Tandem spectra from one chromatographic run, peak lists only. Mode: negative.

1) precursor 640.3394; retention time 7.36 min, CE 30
m/z & RA [%] \\
265.1443 & 18 \\
596.3116 & 52 \\
640.3369 & 100 \\

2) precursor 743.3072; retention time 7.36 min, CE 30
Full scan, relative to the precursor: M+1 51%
m/z & RA [%] \\
61.9853 & 1 \\
273.1210 & 2 \\
725.2857 & 3 \\
725.3237 & 6 \\
726.2651 & 5 \\
743.3138 & 100 \\

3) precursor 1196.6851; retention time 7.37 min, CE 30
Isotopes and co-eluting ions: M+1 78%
m/z & RA [%] \\
1196.6875 & 100 \\

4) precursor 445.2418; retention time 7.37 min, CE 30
m/z & RA [%] \\
78.9583 & 19 \\
144.0809 & 13 \\
145.0959 & 19 \\
240.0153 & 24 \\
240.2426 & 33 \\
240.2676 & 8 \\
240.9166 & 37 \\
241.0742 & 16 \\
242.8624 & 25 \\
243.7309 & 16 \\
401.2159 & 100 \\
415.2491 & 32 \\

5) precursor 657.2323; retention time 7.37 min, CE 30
m/z & RA [%] \\
101.0190 & 5 \\
109.0772 & 21 \\
126.0595 & 46 \\
143.0376 & 3 \\
153.0653 & 100 \\
161.0464 & 86 \\
179.0527 & 14 \\
341.0988 & 71 \\
425.1285 & 41 \\
503.1563 & 24 \\

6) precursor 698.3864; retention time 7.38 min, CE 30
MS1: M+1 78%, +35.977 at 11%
m/z & RA [%] \\
654.3441 & 9 \\
654.3656 & 6 \\
680.3332 & 9 \\
698.3885 & 100 \\

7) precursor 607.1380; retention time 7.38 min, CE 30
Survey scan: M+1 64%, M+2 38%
m/z & RA [%] \\
61.9914 & 18 \\
161.0398 & 12 \\
265.1490 & 22 \\
385.0471 & 27 \\
385.0595 & 26 \\
553.1046 & 11 \\
571.1335 & 33 \\
589.1317 & 100 \\
589.1995 & 33 \\

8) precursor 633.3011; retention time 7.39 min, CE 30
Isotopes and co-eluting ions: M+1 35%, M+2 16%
m/z & RA [%] \\
156.0789 & 2 \\
542.2591 & 1 \\
542.2766 & 3 \\
569.2965 & 5 \\
569.3066 & 3 \\
569.3203 & 1 \\
569.3475 & 2 \\
589.3051 & 4 \\
603.3032 & 1 \\
633.3038 & 100 \\

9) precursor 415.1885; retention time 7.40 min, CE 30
m/z & RA [%] \\
59.0151 & 21 \\
60.0180 & 8 \\
135.0462 & 19 \\
145.0987 & 18 \\
172.1087 & 100 \\
172.1309 & 13 \\
173.1091 & 17 \\
216.1381 & 10 \\
243.1847 & 25 \\
314.1361 & 29 \\
319.1490 & 12 \\
371.2412 & 12 \\
379.1155 & 25 \\

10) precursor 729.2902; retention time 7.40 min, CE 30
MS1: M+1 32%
m/z & RA [%] \\
484.1768 & 1 \\
598.2094 & 1 \\
623.1207 & 2 \\
729.2930 & 100 \\

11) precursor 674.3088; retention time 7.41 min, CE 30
m/z & RA [%] \\
542.2654 & 3 \\
630.2692 & 4 \\
674.3135 & 100 \\

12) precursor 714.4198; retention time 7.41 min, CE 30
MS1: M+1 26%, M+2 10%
m/z & RA [%] \\
242.1461 & 1 \\
621.3945 & 4 \\
714.4293 & 100 \\

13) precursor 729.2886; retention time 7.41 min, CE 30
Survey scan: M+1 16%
m/z & RA [%] \\
355.1397 & 1 \\
484.1796 & 3 \\
712.2669 & 10 \\
729.2923 & 100 \\

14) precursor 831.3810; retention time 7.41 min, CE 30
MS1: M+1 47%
m/z & RA [%] \\
341.1064 & 1 \\
512.2450 & 1 \\
542.2408 & 1 \\
542.2703 & 1 \\
560.2543 & 1 \\
640.2628 & 2 \\
795.3507 & 1 \\
813.3586 & 7 \\
813.3823 & 6 \\
831.3855 & 100 \\

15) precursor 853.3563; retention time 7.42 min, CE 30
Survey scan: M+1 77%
m/z & RA [%] \\
800.2418 & 4 \\
823.3392 & 1 \\
835.0578 & 1 \\
835.3430 & 7 \\
835.3702 & 2 \\
853.3618 & 100 \\

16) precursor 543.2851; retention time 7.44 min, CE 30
m/z & RA [%] \\
59.0129 & 1 \\
128.0378 & 2 \\
141.0218 & 3 \\
240.1438 & 4 \\
240.1504 & 1 \\
258.1613 & 12 \\
357.2130 & 3 \\
525.2817 & 3 \\
543.2882 & 100 \\

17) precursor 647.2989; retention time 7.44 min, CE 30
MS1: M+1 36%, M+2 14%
m/z & RA [%] \\
515.2664 & 2 \\
542.2438 & 1 \\
543.2818 & 1 \\
559.2737 & 1 \\
573.3097 & 2 \\
585.2628 & 1 \\
587.1604 & 1 \\
603.2756 & 9 \\
603.3142 & 6 \\
603.3578 & 1 \\
629.2864 & 2 \\
647.2966 & 100 \\

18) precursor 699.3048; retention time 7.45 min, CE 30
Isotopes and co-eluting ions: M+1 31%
m/z & RA [%] \\
439.1866 & 2 \\
456.2202 & 2 \\
536.2122 & 2 \\
681.2995 & 48 \\
699.3079 & 100 \\

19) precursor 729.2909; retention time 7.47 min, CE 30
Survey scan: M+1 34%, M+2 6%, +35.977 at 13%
m/z & RA [%] \\
484.1652 & 4 \\
711.2594 & 3 \\
711.2752 & 1 \\
729.2905 & 100 \\

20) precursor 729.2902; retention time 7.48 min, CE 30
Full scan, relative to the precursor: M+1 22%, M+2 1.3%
m/z & RA [%] \\
641.2669 & 2 \\
667.4235 & 1 \\
669.2573 & 5 \\
711.2624 & 2 \\
711.3691 & 4 \\
712.2808 & 2 \\
729.2966 & 100 \\

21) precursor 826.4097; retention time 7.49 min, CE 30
m/z & RA [%] \\
61.9926 & 1 \\
141.0159 & 2 \\
145.0648 & 1 \\
724.3336 & 2 \\
733.4091 & 4 \\
752.5609 & 6 \\
755.9968 & 2 \\
764.3792 & 4 \\
766.3708 & 6 \\
786.2504 & 5 \\
804.4232 & 5 \\
808.3682 & 3 \\
826.4187 & 100 \\

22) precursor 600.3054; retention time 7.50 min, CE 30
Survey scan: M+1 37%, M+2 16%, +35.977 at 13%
m/z & RA [%] \\
59.0154 & 1 \\
141.0193 & 1 \\
225.0885 & 1 \\
242.1133 & 3 \\
357.1518 & 1 \\
357.1849 & 11 \\
454.1987 & 1 \\
486.2760 & 1 \\
516.3243 & 2 \\
538.7853 & 2 \\
556.2907 & 8 \\
566.2553 & 2 \\
582.2921 & 1 \\
582.3568 & 1 \\
583.2790 & 4 \\
583.2941 & 1 \\
583.3138 & 1 \\
598.4643 & 1 \\
600.3131 & 100 \\

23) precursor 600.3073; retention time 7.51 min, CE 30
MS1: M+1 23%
m/z & RA [%] \\
141.0144 & 62 \\
224.0763 & 17 \\
242.1166 & 39 \\
256.1327 & 44 \\
357.1885 & 73 \\
454.2053 & 24 \\
582.2715 & 13 \\
583.2760 & 100 \\

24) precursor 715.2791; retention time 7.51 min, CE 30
m/z & RA [%] \\
59.0150 & 2 \\
671.3065 & 5 \\
715.2756 & 100 \\

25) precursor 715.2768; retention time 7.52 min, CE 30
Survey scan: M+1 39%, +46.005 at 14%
m/z & RA [%] \\
141.0173 & 1 \\
259.0968 & 1 \\
324.0956 & 1 \\
569.1971 & 1 \\
671.3101 & 2 \\
697.2694 & 2 \\
697.3923 & 5 \\
698.2496 & 6 \\
715.2786 & 100 \\

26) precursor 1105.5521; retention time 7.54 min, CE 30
m/z & RA [%] \\
995.5848 & 2 \\
1021.4901 & 4 \\
1043.4423 & 5 \\
1043.7550 & 3 \\
1061.5569 & 1 \\
1087.8569 & 1 \\
1105.5605 & 100 \\

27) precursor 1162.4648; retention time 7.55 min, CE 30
m/z & RA [%] \\
1157.7321 & 74 \\
1157.9812 & 100 \\
1158.0092 & 50 \\
1158.2800 & 36 \\
1158.5201 & 53 \\
1158.8070 & 43 \\
1159.0833 & 32 \\

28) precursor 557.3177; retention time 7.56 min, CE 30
m/z & RA [%] \\
59.0148 & 15 \\
113.0214 & 20 \\
145.1006 & 22 \\
258.1195 & 7 \\
265.1445 & 37 \\
411.1715 & 37 \\
513.3082 & 52 \\
520.9158 & 94 \\
522.2731 & 10 \\
522.2979 & 31 \\
539.3058 & 100 \\

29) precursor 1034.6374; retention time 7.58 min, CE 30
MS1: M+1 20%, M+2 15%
m/z & RA [%] \\
61.9882 & 1 \\
223.1721 & 1 \\
225.0586 & 2 \\
225.2586 & 3 \\
226.0665 & 1 \\
227.0080 & 3 \\
1034.6429 & 100 \\

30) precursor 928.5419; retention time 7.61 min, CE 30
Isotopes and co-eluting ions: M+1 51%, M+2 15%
m/z & RA [%] \\
222.9862 & 1 \\
223.1478 & 1 \\
223.7843 & 1 \\
226.0688 & 1 \\
227.2204 & 1 \\
402.3132 & 1 \\
796.2082 & 1 \\
866.4944 & 2 \\
866.8414 & 2 \\
910.5411 & 20 \\
910.9356 & 1 \\
928.5495 & 100 \\

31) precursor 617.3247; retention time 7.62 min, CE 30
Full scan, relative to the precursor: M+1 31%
m/z & RA [%] \\
59.0123 & 1 \\
61.9875 & 1 \\
141.0173 & 3 \\
226.1279 & 2 \\
461.1730 & 1 \\
531.5096 & 2 \\
532.3738 & 2 \\
543.2611 & 4 \\
543.2911 & 4 \\
555.3015 & 1 \\
557.3040 & 4 \\
573.2719 & 1 \\
573.2924 & 18 \\
587.2969 & 1 \\
587.3203 & 1 \\
599.2823 & 4 \\
617.3237 & 100 \\

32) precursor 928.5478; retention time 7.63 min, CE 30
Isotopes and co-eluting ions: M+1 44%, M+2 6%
m/z & RA [%] \\
835.9770 & 1 \\
844.7557 & 3 \\
884.4375 & 3 \\
893.5734 & 1 \\
910.5399 & 22 \\
925.6067 & 5 \\
928.5532 & 100 \\

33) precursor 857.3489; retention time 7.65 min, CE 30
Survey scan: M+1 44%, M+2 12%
m/z & RA [%] \\
141.0187 & 2 \\
145.0974 & 1 \\
503.5101 & 3 \\
504.2314 & 1 \\
799.2097 & 1 \\
839.3331 & 1 \\
857.3508 & 100 \\

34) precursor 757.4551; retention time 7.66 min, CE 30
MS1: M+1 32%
m/z & RA [%] \\
387.0899 & 1 \\
708.3694 & 2 \\
713.4377 & 7 \\
713.4598 & 1 \\
757.4634 & 100 \\

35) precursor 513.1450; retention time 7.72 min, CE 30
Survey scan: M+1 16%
m/z & RA [%] \\
59.0147 & 14 \\
61.9892 & 8 \\
128.0364 & 100 \\
146.0618 & 4 \\
209.0526 & 5 \\
211.0719 & 21 \\
222.9537 & 5 \\
239.0690 & 32 \\
256.1033 & 8 \\
265.1502 & 13 \\
366.0840 & 6 \\
375.7267 & 12 \\
386.8529 & 18 \\
386.8957 & 12 \\
424.8142 & 4 \\
450.8661 & 22 \\
451.1402 & 3 \\
468.7997 & 20 \\
468.8349 & 7 \\
468.8592 & 7 \\
469.1444 & 7 \\
469.1598 & 31 \\

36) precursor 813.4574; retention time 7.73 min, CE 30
m/z & RA [%] \\
141.0155 & 1 \\
795.4196 & 2 \\
813.4550 & 100 \\

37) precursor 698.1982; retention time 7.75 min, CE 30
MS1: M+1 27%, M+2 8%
m/z & RA [%] \\
61.9869 & 20 \\
141.0115 & 6 \\
179.0491 & 23 \\
179.0607 & 17 \\
323.1082 & 13 \\
329.1027 & 8 \\
581.6718 & 6 \\
668.3386 & 12 \\
698.1890 & 100 \\

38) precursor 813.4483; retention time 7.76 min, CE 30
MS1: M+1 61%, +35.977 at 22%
m/z & RA [%] \\
141.0198 & 7 \\
265.1512 & 2 \\
813.4475 & 100 \\

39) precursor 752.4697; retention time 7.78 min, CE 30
m/z & RA [%] \\
59.0153 & 1 \\
242.1516 & 1 \\
668.2569 & 5 \\
690.7954 & 5 \\
730.7725 & 5 \\
752.4693 & 100 \\

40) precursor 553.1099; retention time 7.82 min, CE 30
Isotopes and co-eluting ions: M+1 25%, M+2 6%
m/z & RA [%] \\
128.0447 & 4 \\
239.0729 & 3 \\
295.0316 & 12 \\
362.0677 & 2 \\
406.0655 & 13 \\
424.0421 & 3 \\
424.0637 & 38 \\
426.9029 & 8 \\
465.1187 & 4 \\
491.1043 & 15 \\
509.1256 & 9 \\
515.1650 & 1 \\
517.1161 & 9 \\
535.0740 & 10 \\
535.1091 & 12 \\
553.1114 & 100 \\

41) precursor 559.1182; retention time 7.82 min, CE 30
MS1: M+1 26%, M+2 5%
m/z & RA [%] \\
59.0155 & 1 \\
265.1358 & 1 \\
279.0495 & 1 \\
301.0192 & 1 \\
329.1996 & 2 \\
390.0876 & 1 \\
430.0776 & 3 \\
515.2574 & 1 \\
541.1038 & 3 \\
541.1217 & 1 \\
559.1201 & 100 \\

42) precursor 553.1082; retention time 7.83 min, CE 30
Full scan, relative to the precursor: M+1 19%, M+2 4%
m/z & RA [%] \\
128.0352 & 2 \\
295.0291 & 3 \\
406.0576 & 3 \\
406.0782 & 1 \\
424.0690 & 15 \\
424.0934 & 3 \\
447.1165 & 1 \\
473.1039 & 15 \\
482.4754 & 2 \\
491.0996 & 10 \\
509.1096 & 5 \\
535.1016 & 21 \\
553.1138 & 100 \\

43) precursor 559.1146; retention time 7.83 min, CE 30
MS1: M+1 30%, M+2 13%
m/z & RA [%] \\
279.0542 & 2 \\
430.0747 & 3 \\
430.0873 & 2 \\
541.1127 & 6 \\
559.1132 & 100 \\

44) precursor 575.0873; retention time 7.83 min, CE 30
m/z & RA [%] \\
295.0283 & 8 \\
446.0474 & 14 \\
494.8743 & 7 \\
531.0938 & 23 \\
531.1166 & 4 \\
575.0906 & 100 \\

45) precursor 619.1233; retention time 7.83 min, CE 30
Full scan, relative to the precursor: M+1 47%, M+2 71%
m/z & RA [%] \\
559.1116 & 100 \\
559.1412 & 8 \\
601.1230 & 16 \\
619.1174 & 62 \\

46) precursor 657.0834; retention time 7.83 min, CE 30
m/z & RA [%] \\
575.0911 & 84 \\
597.0652 & 71 \\
597.0953 & 100 \\
621.0905 & 15 \\

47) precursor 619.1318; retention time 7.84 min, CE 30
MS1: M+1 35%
m/z & RA [%] \\
559.1105 & 93 \\
559.1286 & 22 \\
619.1248 & 100 \\

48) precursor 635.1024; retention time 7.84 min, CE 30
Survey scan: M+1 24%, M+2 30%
m/z & RA [%] \\
143.0360 & 3 \\
161.0407 & 3 \\
179.0548 & 48 \\
515.1560 & 31 \\
537.1237 & 9 \\
537.1378 & 10 \\
537.1556 & 6 \\
557.1833 & 8 \\
575.0894 & 77 \\
587.0779 & 4 \\
617.0678 & 11 \\
617.1031 & 6 \\
617.2933 & 8 \\
635.1061 & 100 \\

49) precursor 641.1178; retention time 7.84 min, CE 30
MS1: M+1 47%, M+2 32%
m/z & RA [%] \\
430.0719 & 25 \\
511.2836 & 27 \\
559.1105 & 100 \\
559.1410 & 29 \\
581.0530 & 29 \\
581.0864 & 68 \\
581.1083 & 97 \\
581.1468 & 29 \\

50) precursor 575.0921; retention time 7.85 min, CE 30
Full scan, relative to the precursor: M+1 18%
m/z & RA [%] \\
145.0993 & 1 \\
179.0613 & 1 \\
279.0613 & 1 \\
295.0224 & 1 \\
317.0110 & 1 \\
446.0312 & 2 \\
446.0595 & 1 \\
446.0831 & 2 \\
458.0504 & 1 \\
513.0938 & 3 \\
513.2925 & 1 \\
530.7990 & 4 \\
531.0745 & 1 \\
531.0897 & 3 \\
531.1191 & 2 \\
538.8694 & 1 \\
556.8654 & 1 \\
557.0749 & 2 \\
557.1095 & 3 \\
575.0940 & 100 \\

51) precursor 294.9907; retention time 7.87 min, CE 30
m/z & RA [%] \\
59.0135 & 91 \\
111.0111 & 51 \\
155.0008 & 100 \\

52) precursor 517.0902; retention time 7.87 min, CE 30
m/z & RA [%] \\
128.0348 & 100 \\
129.0373 & 19 \\
130.0370 & 20 \\
197.0785 & 6 \\
239.0667 & 44 \\
240.0682 & 16 \\
240.0858 & 4 \\
241.0707 & 39 \\
258.0742 & 10 \\
264.3087 & 4 \\
265.1488 & 43 \\
308.1211 & 7 \\
352.1077 & 7 \\
368.0949 & 3 \\
370.1170 & 6 \\
388.1270 & 10 \\
473.2218 & 5 \\
481.1548 & 12 \\
499.1325 & 11 \\
499.1541 & 13 \\
499.1694 & 19 \\
499.2118 & 5 \\

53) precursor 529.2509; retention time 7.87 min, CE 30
m/z & RA [%] \\
59.0171 & 4 \\
131.0452 & 2 \\
141.0215 & 9 \\
239.0628 & 3 \\
252.0991 & 14 \\
258.1205 & 7 \\
265.1409 & 9 \\
269.1329 & 2 \\
286.1548 & 32 \\
383.1822 & 2 \\
397.1939 & 11 \\
414.2178 & 3 \\
511.2561 & 13 \\
511.2957 & 3 \\
512.2062 & 16 \\
529.2529 & 100 \\

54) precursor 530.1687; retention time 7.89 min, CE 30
m/z & RA [%] \\
128.0333 & 9 \\
239.0642 & 12 \\
287.1636 & 13 \\
429.2198 & 5 \\
468.1714 & 16 \\
469.1650 & 5 \\
486.1755 & 100 \\
493.8544 & 11 \\
512.2552 & 6 \\
515.1543 & 11 \\

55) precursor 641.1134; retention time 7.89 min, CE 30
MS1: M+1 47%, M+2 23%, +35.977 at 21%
m/z & RA [%] \\
452.0576 & 16 \\
559.0840 & 11 \\
559.1145 & 100 \\
579.0660 & 13 \\
581.0964 & 26 \\
581.1149 & 32 \\
586.8062 & 18 \\
641.1089 & 9 \\

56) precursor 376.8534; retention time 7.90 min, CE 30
m/z & RA [%] \\
59.0112 & 43 \\
314.8479 & 100 \\

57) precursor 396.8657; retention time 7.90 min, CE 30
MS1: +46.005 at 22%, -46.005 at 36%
m/z & RA [%] \\
59.0118 & 100 \\
59.0172 & 50 \\

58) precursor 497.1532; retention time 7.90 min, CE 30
m/z & RA [%] \\
128.0359 & 100 \\

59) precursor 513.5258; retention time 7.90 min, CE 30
m/z & RA [%] \\
59.0142 & 100 \\

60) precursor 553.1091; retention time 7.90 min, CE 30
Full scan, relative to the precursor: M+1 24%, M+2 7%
m/z & RA [%] \\
128.0329 & 4 \\
295.0334 & 18 \\
424.0620 & 11 \\
424.0830 & 10 \\
535.0876 & 18 \\
535.1136 & 12 \\
553.1072 & 100 \\

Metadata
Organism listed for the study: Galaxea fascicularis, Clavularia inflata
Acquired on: ABI Sciex 6600 TripleTOF
Treatment: control (27 °C)
Method: HILIC, negative mode
Material: whole coral holobiont
Time: 72 h
Run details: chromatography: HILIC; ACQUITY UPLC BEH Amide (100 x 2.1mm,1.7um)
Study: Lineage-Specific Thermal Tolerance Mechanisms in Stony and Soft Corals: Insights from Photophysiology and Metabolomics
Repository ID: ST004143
